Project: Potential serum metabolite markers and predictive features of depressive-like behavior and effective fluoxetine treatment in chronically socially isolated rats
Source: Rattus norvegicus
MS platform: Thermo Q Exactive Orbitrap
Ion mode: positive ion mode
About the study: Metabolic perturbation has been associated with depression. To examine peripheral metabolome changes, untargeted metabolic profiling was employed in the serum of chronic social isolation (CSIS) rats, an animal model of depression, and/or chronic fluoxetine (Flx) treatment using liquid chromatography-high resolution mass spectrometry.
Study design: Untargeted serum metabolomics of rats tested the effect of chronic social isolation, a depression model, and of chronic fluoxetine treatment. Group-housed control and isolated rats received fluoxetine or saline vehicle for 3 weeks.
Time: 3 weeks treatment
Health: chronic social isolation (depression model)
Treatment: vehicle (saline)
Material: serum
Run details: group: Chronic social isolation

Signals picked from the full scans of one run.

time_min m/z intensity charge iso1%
23.20 413.2650 4.5e4 - -
23.20 221.0916 2.5e4 - -
23.20 172.0576 1.8e4 - -
23.25 75.0916 9.6e4 - -
23.25 238.0820 2.2e4 - -
23.25 98.9840 2.0e4 - -
23.25 172.0964 1.9e4 - -
23.25 148.0753 1.9e4 - -
23.36 83.0550 7.7e4 - -
23.36 83.0518 6.4e4 - -
23.36 202.1223 3.3e4 - -
23.42 124.0824 1.9e4 - -
23.42 149.0594 1.8e4 - -
23.47 90.0548 4.7e5 - -
23.47 120.0653 8.7e4 - -
23.47 388.3411 4.3e4 - -
23.47 180.0653 3.0e4 - -
23.47 222.1484 2.9e4 - -
23.47 164.1068 2.5e4 - -
23.47 186.0182 1.9e4 - -
23.47 170.0960 1.9e4 - -
23.47 297.2415 1.8e4 - -
23.53 102.0548 2.6e5 - -
23.53 124.0391 2.0e5 1 8
23.53 135.0026 1.2e5 - -
23.53 393.2966 9.2e4 - -
23.53 391.2833 6.1e4 1 26
23.53 105.0697 2.5e4 - -
23.53 193.9733 1.9e4 - -
23.58 123.0551 7.4e5 - -
23.58 74.0600 4.0e5 - -
23.58 114.0912 2.9e5 - -
23.58 141.1132 2.7e5 - -
23.58 236.0832 4.9e4 - -
23.58 156.0418 3.3e4 - -
23.58 177.0462 1.8e4 - -
23.64 89.0708 7.5e4 - -
23.64 83.0687 4.6e4 - -
23.64 77.0911 2.0e4 - -
23.86 132.1017 5.6e5 - -
